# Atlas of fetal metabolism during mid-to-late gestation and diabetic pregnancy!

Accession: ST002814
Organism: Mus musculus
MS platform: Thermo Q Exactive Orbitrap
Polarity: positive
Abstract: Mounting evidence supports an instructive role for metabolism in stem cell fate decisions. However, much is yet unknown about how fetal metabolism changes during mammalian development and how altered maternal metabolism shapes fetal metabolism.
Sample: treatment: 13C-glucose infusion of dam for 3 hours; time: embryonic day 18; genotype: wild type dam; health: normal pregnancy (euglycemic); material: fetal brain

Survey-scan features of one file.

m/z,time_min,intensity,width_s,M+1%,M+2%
218.895,20.16,2.8e4,43,-,-
180.903,20.16,1.4e4,35,-,-
250.890,20.16,1.2e4,39,-,-
284.866,20.16,1.1e4,28,-,-
308.880,20.16,1.1e4,28,-,-
438.837,20.16,8.5e3,84,-,-
434.865,20.16,7.2e3,35,-,-
312.890,20.16,6.8e3,32,-,-
367.910,20.16,6.5e3,35,-,-
180.101,20.16,4.9e3,95,-,-
213.064,20.16,4.5e3,28,-,-
161.049,20.16,3.8e3,25,-,-
238.179,20.22,7.8e3,205,-,-
211.848,20.22,5.3e3,42,-,-
322.901,20.22,4.7e3,28,-,-
390.875,20.28,8.1e3,43,-,-
216.159,20.28,4.5e3,56,-,-
212.067,20.33,1.3e4,63,-,-
422.862,20.33,7.6e3,164,-,-
175.118,20.33,6.8e3,178,-,-
274.935,20.33,5.0e3,42,-,-
128.953,20.39,9.4e4,180,-,-
212.062,20.39,5.7e4,88,-,-
168.945,20.39,4.3e4,177,-,-
212.072,20.39,1.7e4,28,-,-
212.114,20.39,1.4e4,25,-,-
180.963,20.39,7.5e3,146,-,-
484.893,20.39,5.0e3,49,-,-
171.088,20.39,4.6e3,28,-,-
232.190,20.39,4.5e3,118,-,-
536.162,20.39,4.5e3,53,-,-
213.184,20.39,4.4e3,42,-,-
206.138,20.39,4.3e3,32,-,-
140.971,20.45,3.2e4,160,-,-
423.181,20.45,7.1e3,139,-,-
278.927,20.45,6.4e3,146,-,-
134.081,20.45,5.5e3,171,-,-
187.107,20.45,5.0e3,46,-,-
218.948,20.51,2.4e4,157,-,-
206.943,20.51,1.2e4,160,-,-
236.112,20.51,4.6e3,102,-,-
212.110,20.57,1.6e4,226,-,-
268.892,20.57,1.2e4,160,-,-
384.219,20.57,4.3e3,25,-,-
142.947,20.63,2.4e4,177,-,-
212.178,20.63,2.2e4,14,-,-
164.929,20.63,1.6e4,173,-,-
137.024,20.63,4.8e3,52,-,-
139.075,20.63,4.8e3,50,-,-
227.199,20.63,4.6e3,53,-,-
118.090,20.63,4.3e3,46,-,-
162.070,20.69,8.8e3,216,-,-
161.998,20.69,5.3e3,63,-,-
171.120,20.69,5.1e3,178,-,-
358.886,20.69,5.0e3,115,-,-
362.896,20.75,1.1e4,153,-,-
234.917,20.75,1.0e4,108,-,-
406.885,20.75,8.0e3,153,-,-
264.932,20.75,5.8e3,143,-,-
280.262,20.75,5.2e3,87,-,-
452.878,20.75,4.5e3,35,-,-
176.127,20.75,4.4e3,35,-,-
144.042,20.80,6.6e3,174,-,-
216.122,20.80,5.4e3,188,-,-
130.065,20.80,4.6e3,102,-,-
201.159,20.86,4.6e3,42,-,-
183.097,20.86,4.0e3,42,-,-
212.127,20.92,6.0e4,59,-,-
212.074,20.92,1.9e4,31,-,-
300.922,20.92,1.2e4,159,-,-
212.341,20.92,5.6e3,53,-,-
112.076,20.92,5.3e3,171,-,-
124.043,20.92,4.4e3,35,-,-
340.914,20.97,1.8e4,166,-,-
184.960,20.97,9.7e3,160,-,-
254.062,20.97,5.9e3,143,-,-
133.097,20.97,5.6e3,91,-,-
298.920,20.97,5.2e3,132,-,-
224.940,20.97,5.1e3,125,-,-
220.924,20.97,5.1e3,115,-,-
163.032,21.03,1.9e4,167,-,-
274.958,21.03,7.0e3,149,-,-
239.931,21.03,5.2e3,45,-,-
240.047,21.03,5.0e3,108,-,-
122.096,21.03,4.7e3,56,-,-
221.073,21.03,4.2e3,52,-,-
384.903,21.10,6.3e3,149,-,-
226.096,21.10,4.4e3,39,-,-
175.989,21.10,4.3e3,59,-,-
212.054,21.21,1.6e4,80,-,-
216.047,21.21,9.5e3,160,-,-
299.955,21.21,5.3e3,122,-,-
221.022,21.21,4.7e3,42,-,-
222.920,21.21,4.6e3,32,-,-
198.000,21.27,3.5e4,187,-,-
212.175,21.27,3.4e4,45,-,-
198.961,21.27,1.3e4,153,-,-
102.013,21.27,8.4e3,201,-,-
250.932,21.27,6.8e3,139,-,-
180.044,21.32,2.8e4,204,-,-
203.993,21.32,1.1e4,150,-,-
296.916,21.32,5.7e3,74,-,-
161.049,21.32,5.7e3,104,-,-
299.256,21.32,5.1e3,52,-,-
253.965,21.32,4.4e3,45,-,-
314.177,21.32,4.2e3,28,-,-
219.982,21.39,3.9e4,160,-,-
233.967,21.39,1.7e4,166,-,-
228.950,21.39,1.1e4,157,-,-
306.927,21.39,6.2e3,143,-,-
206.102,21.39,5.7e3,178,-,-
299.304,21.39,5.3e3,98,-,-
275.977,21.39,4.6e3,73,-,-
212.136,21.44,1.7e4,116,-,-
286.200,21.44,5.2e3,35,-,-
284.986,21.44,4.9e3,59,-,-
214.938,21.44,4.9e3,94,-,-
275.956,21.44,4.3e3,52,-,-
118.090,21.44,4.2e3,87,-,-
212.063,21.50,4.4e4,31,-,-
199.979,21.50,1.1e4,153,-,-
223.953,21.50,7.3e3,149,-,-
201.972,21.50,6.5e3,146,-,-
119.039,21.56,1.4e5,215,-,-
296.924,21.56,2.6e4,166,-,-
212.073,21.56,2.1e4,38,-,-
178.968,21.56,1.6e4,150,-,-
164.091,21.56,7.6e3,205,-,-
155.990,21.56,7.2e3,157,-,-
256.982,21.56,6.9e3,143,-,-
294.054,21.56,6.4e3,146,-,-
200.950,21.56,6.3e3,129,-,-
225.122,21.56,6.1e3,181,-,-
143.070,21.56,5.9e3,181,-,-
216.159,21.56,4.9e3,118,-,-
164.024,21.56,4.9e3,90,-,-
189.122,21.56,4.7e3,14,-,-
118.082,21.56,3.6e3,38,-,-
195.982,21.62,3.7e4,160,-,-
142.005,21.62,2.6e4,160,-,-
145.018,21.62,2.0e4,386,-,-
274.943,21.62,1.8e4,173,-,-
124.041,21.62,1.2e4,187,-,-
203.006,21.62,1.1e4,153,-,-
262.937,21.62,9.9e3,150,-,-
282.924,21.62,7.1e3,143,-,-
258.927,21.62,6.6e3,143,-,-
280.982,21.62,5.8e3,129,-,-
375.923,21.62,5.3e3,107,-,-
182.028,21.62,5.0e3,101,-,-
212.129,21.67,5.8e4,31,-,-
166.064,21.67,2.3e4,198,-,-
165.067,21.67,1.8e4,191,-,-
263.959,21.67,6.3e3,76,-,-
187.107,21.67,5.7e3,52,-,-
180.101,21.67,4.9e3,48,-,-
99.055,21.67,4.8e3,14,-,-
183.097,21.67,4.7e3,45,-,-
335.905,21.67,4.7e3,111,-,-
163.029,21.73,2.3e4,216,-,-
180.086,21.73,5.6e3,149,-,-
118.050,21.73,5.2e3,184,-,-
213.184,21.73,4.7e3,24,-,-
273.959,21.78,5.4e4,169,-,-
174.013,21.78,8.7e3,153,-,-
143.030,21.78,8.2e3,202,-,-
360.900,21.78,7.4e3,136,-,-
127.075,21.78,4.8e3,93,-,-
227.199,21.78,4.8e3,21,-,-
304.953,21.78,4.3e3,24,-,-
212.090,21.85,1.1e5,49,-,-
437.896,21.85,6.6e3,142,-,-
171.088,21.85,5.4e3,111,-,-
223.049,21.85,5.3e3,105,-,-
538.836,21.85,5.3e3,35,-,-
91.054,21.85,4.4e3,56,-,-
136.112,21.85,4.2e3,42,-,-
212.059,21.90,6.5e4,66,-,-
95.040,21.90,1.3e4,174,-,-
217.949,21.90,7.2e3,149,-,-
311.943,21.90,6.5e3,111,-,-
211.847,21.90,5.9e3,65,-,-
287.220,21.90,5.2e3,52,-,-
384.219,21.90,4.4e3,90,-,-
173.016,21.96,2.7e4,160,-,-
274.992,21.96,2.5e4,176,-,-
212.050,21.96,1.3e4,49,-,-
222.945,21.96,8.8e3,153,-,-
239.148,21.96,6.1e3,73,-,-
352.970,21.96,4.9e3,38,-,-
415.914,21.96,3.9e3,38,-,-
196.966,22.02,1.4e4,157,-,-
156.002,22.02,1.4e4,157,-,-
359.920,22.02,1.2e4,149,-,-
100.024,22.02,6.6e3,167,-,-
240.997,22.02,6.5e3,114,-,-
452.878,22.02,4.1e3,45,-,-
371.314,22.02,3.6e3,35,-,-
251.977,22.08,2.1e4,176,-,-
212.074,22.08,1.5e4,35,-,-
212.069,22.08,9.8e3,94,-,-
108.081,22.08,5.0e3,198,-,-
188.024,22.08,5.0e3,146,-,-
172.169,22.08,4.9e3,112,-,-
164.066,22.14,1.5e5,205,5,-
212.126,22.14,5.8e4,59,8,-
269.003,22.14,1.4e4,163,-,-
260.996,22.14,9.5e3,153,-,-
259.961,22.14,7.5e3,149,-,-
437.923,22.14,6.2e3,111,-,-
118.100,22.14,4.7e3,17,-,-
100.039,22.14,4.5e3,27,-,-
304.986,22.14,4.5e3,38,-,-
197.016,22.19,8.1e4,177,-,-
141.050,22.19,5.9e4,191,-,-
250.993,22.19,3.1e4,169,-,-
120.023,22.19,1.8e4,205,-,-
162.045,22.19,1.2e4,219,-,-
277.956,22.19,1.1e4,159,-,-
180.002,22.19,1.0e4,150,-,-
220.177,22.19,6.9e3,205,-,-
82.014,22.19,6.5e3,171,-,-
267.975,22.19,5.8e3,114,-,-
294.024,22.19,5.1e3,129,-,-
212.063,22.25,6.0e4,14,-,-
174.000,22.25,2.9e4,160,-,-
199.995,22.25,2.7e4,157,-,-
247.982,22.25,2.0e4,153,-,-
215.973,22.25,1.6e4,157,-,-
139.029,22.25,1.2e4,208,-,-
198.096,22.25,8.8e3,208,-,-
219.970,22.25,8.4e3,142,-,-
218.983,22.25,7.8e3,150,-,-
200.931,22.25,7.5e3,111,-,-
279.092,22.25,5.8e3,31,-,-
124.043,22.25,4.9e3,34,-,-
122.096,22.25,4.5e3,45,-,-
186.035,22.25,4.4e3,31,-,-
139.075,22.25,3.6e3,35,-,-
282.972,22.31,1.6e4,156,-,-
403.936,22.31,9.8e3,142,-,-
212.068,22.31,9.5e3,17,-,-
138.070,22.31,4.6e3,35,-,-
101.071,22.31,3.9e3,21,-,-
212.090,22.37,1.0e5,21,-,-
212.011,22.37,4.2e4,42,-,-
121.019,22.37,2.7e4,216,-,-
125.038,22.37,1.5e4,184,-,-
157.028,22.37,1.3e4,167,-,-
245.019,22.37,1.0e4,150,-,-
337.939,22.37,9.8e3,146,-,-
116.002,22.37,6.9e3,157,-,-
125.019,22.37,6.6e3,177,-,-
281.969,22.37,6.4e3,143,-,-
419.913,22.37,6.2e3,114,-,-
212.060,22.43,6.3e4,17,-,-
162.075,22.43,8.7e3,225,-,-
304.935,22.43,7.0e3,146,-,-
118.005,22.43,6.8e3,143,-,-
142.051,22.43,6.6e3,167,-,-
271.089,22.43,6.2e3,150,-,-
217.006,22.43,6.1e3,129,-,-
341.936,22.43,4.4e3,62,-,-
223.979,22.43,4.0e3,31,-,-
182.023,22.48,5.9e4,216,-,-
140.997,22.48,1.6e4,219,-,-
96.957,22.48,1.5e4,160,-,-
325.959,22.48,9.7e3,146,-,-
124.003,22.48,6.9e3,153,-,-
191.027,22.48,6.0e3,87,-,-
88.058,22.48,6.0e3,216,-,-
225.019,22.48,5.6e3,97,-,-
116.107,22.48,4.3e3,125,-,-
166.045,22.53,9.5e4,222,12,16
97.991,22.53,3.7e4,181,-,-
212.053,22.53,2.1e4,38,-,-
195.976,22.53,1.6e4,145,-,-
143.048,22.53,8.6e3,177,-,-
145.097,22.53,6.7e3,222,-,-
84.045,22.53,5.5e3,202,-,-
176.127,22.53,5.1e3,62,-,-
304.953,22.53,4.7e3,35,-,-
123.040,22.60,1.1e5,194,-,-
212.115,22.60,1.9e4,14,-,-
220.918,22.60,8.5e3,132,-,-
159.007,22.60,7.9e3,174,-,-
223.049,22.60,5.9e3,31,-,-
221.022,22.60,5.3e3,59,-,-
139.017,22.65,1.3e5,194,5,-
186.943,22.65,5.6e4,163,-,-
122.006,22.65,5.4e4,163,12,-
120.972,22.65,5.3e4,159,11,-
137.983,22.65,4.4e4,159,-,-
135.066,22.65,4.3e4,228,-,-
202.921,22.65,4.1e4,156,-,-
275.090,22.65,2.8e4,156,-,-
203.955,22.65,2.7e4,159,-,-
136.949,22.65,2.2e4,153,-,-
291.067,22.65,2.1e4,159,-,-
197.008,22.65,1.9e4,146,-,-
340.027,22.65,8.3e3,153,-,-
81.017,22.65,5.3e3,188,-,-
145.085,22.65,5.2e3,55,-,-
162.928,22.71,4.1e4,159,-,-
274.056,22.71,3.2e4,156,-,-
290.033,22.71,2.3e4,152,-,-
226.935,22.71,2.1e4,159,-,-
356.004,22.71,1.3e4,149,-,-
188.941,22.71,9.1e3,153,-,-
215.101,22.71,8.5e3,204,-,-
212.061,22.76,9.1e4,30,-,-
212.105,22.76,6.8e4,208,-,-
256.058,22.76,5.6e4,57,-,-
212.102,22.76,4.7e4,152,-,-
212.108,22.76,2.9e4,191,-,-
212.077,22.76,2.1e4,64,-,-
212.117,22.76,1.9e4,16,-,-
126.052,22.76,1.9e4,23,-,-
212.074,22.76,1.7e4,47,-,-
173.128,22.76,1.4e4,218,-,-
296.050,22.76,1.4e4,37,-,-
166.974,22.76,1.4e4,194,-,-
235.079,22.82,5.0e4,172,-,-
351.935,22.82,3.7e4,165,-,-
406.220,22.82,3.5e4,23,-,-
258.205,22.82,3.5e4,23,-,-
346.980,22.82,3.2e4,165,-,-
374.901,22.82,2.6e4,169,-,-
384.219,22.82,2.2e4,27,-,-
394.351,22.82,1.9e4,23,-,-
438.377,22.82,1.9e4,23,-,-
299.257,22.82,1.8e4,27,-,-
306.298,22.82,1.7e4,16,-,-
262.236,22.82,1.6e4,20,-,-
350.324,22.82,1.5e4,23,-,-
162.112,22.82,1.5e4,30,-,-
293.221,22.82,1.5e4,20,-,-
149.059,22.82,1.4e4,30,-,-
482.403,22.82,1.3e4,30,-,-
283.262,22.82,1.2e4,16,-,-
223.062,22.82,1.1e4,13,-,-
452.392,22.82,1.1e4,20,-,-
399.248,22.82,1.1e4,16,-,-
380.335,22.82,1.1e4,13,-,-
267.170,22.82,9.6e3,16,-,-
421.171,22.82,9.2e3,27,-,-
175.118,22.82,7.8e3,44,-,-
149.023,22.87,1.7e5,23,10,-
290.267,22.87,1.5e5,23,18,-
432.236,22.87,1.2e5,23,23,-
447.912,22.87,1.1e5,16,-,-
430.886,22.87,9.3e4,20,-,-
449.909,22.87,8.8e4,16,-,-
278.210,22.87,8.5e4,23,19,-
432.883,22.87,7.3e4,20,-,-
212.086,22.87,6.7e4,172,-,-
415.209,22.87,6.7e4,23,29,-
304.247,22.87,5.9e4,26,17,-
272.257,22.87,5.2e4,20,-,-
295.236,22.87,5.0e4,20,-,-
330.168,22.87,4.8e4,27,-,-
332.278,22.87,4.6e4,20,-,-
315.251,22.87,3.7e4,20,-,-
258.241,22.87,3.7e4,23,-,-
451.906,22.87,3.5e4,16,-,-
353.264,22.87,3.0e4,16,-,-
212.080,22.87,2.9e4,214,-,-
288.252,22.87,2.9e4,23,-,-
318.298,22.87,2.8e4,23,-,-
297.959,22.87,2.7e4,183,-,-
222.148,22.87,2.6e4,20,-,-
381.295,22.87,2.6e4,20,-,-
375.935,22.87,2.5e4,27,-,-
267.205,22.87,2.2e4,16,-,-
418.891,22.87,2.0e4,169,-,-
216.195,22.87,2.0e4,23,-,-
249.184,22.87,2.0e4,23,-,-
376.340,22.87,1.9e4,16,-,-
313.188,22.87,1.9e4,23,-,-
219.098,22.87,1.9e4,20,-,-
161.095,22.87,1.9e4,23,-,-
316.283,22.87,1.8e4,23,-,-
335.156,22.87,1.8e4,26,-,-
177.127,22.87,1.7e4,23,-,-
286.200,22.87,1.6e4,27,-,-
348.309,22.87,1.5e4,16,-,-
328.200,22.87,1.5e4,20,-,-
230.210,22.87,1.5e4,20,-,-
232.190,22.87,1.4e4,27,-,-
336.179,22.87,1.4e4,27,-,-
373.943,22.87,1.4e4,34,-,-
243.137,22.87,1.3e4,26,-,-
201.184,22.87,1.2e4,16,-,-
316.186,22.87,1.2e4,13,-,-
111.117,22.87,1.2e4,47,-,-
209.189,22.87,1.2e4,26,-,-
315.148,22.87,1.2e4,23,-,-
241.215,22.87,1.1e4,16,-,-
246.195,22.87,1.1e4,13,-,-
264.252,22.87,1.0e4,13,-,-
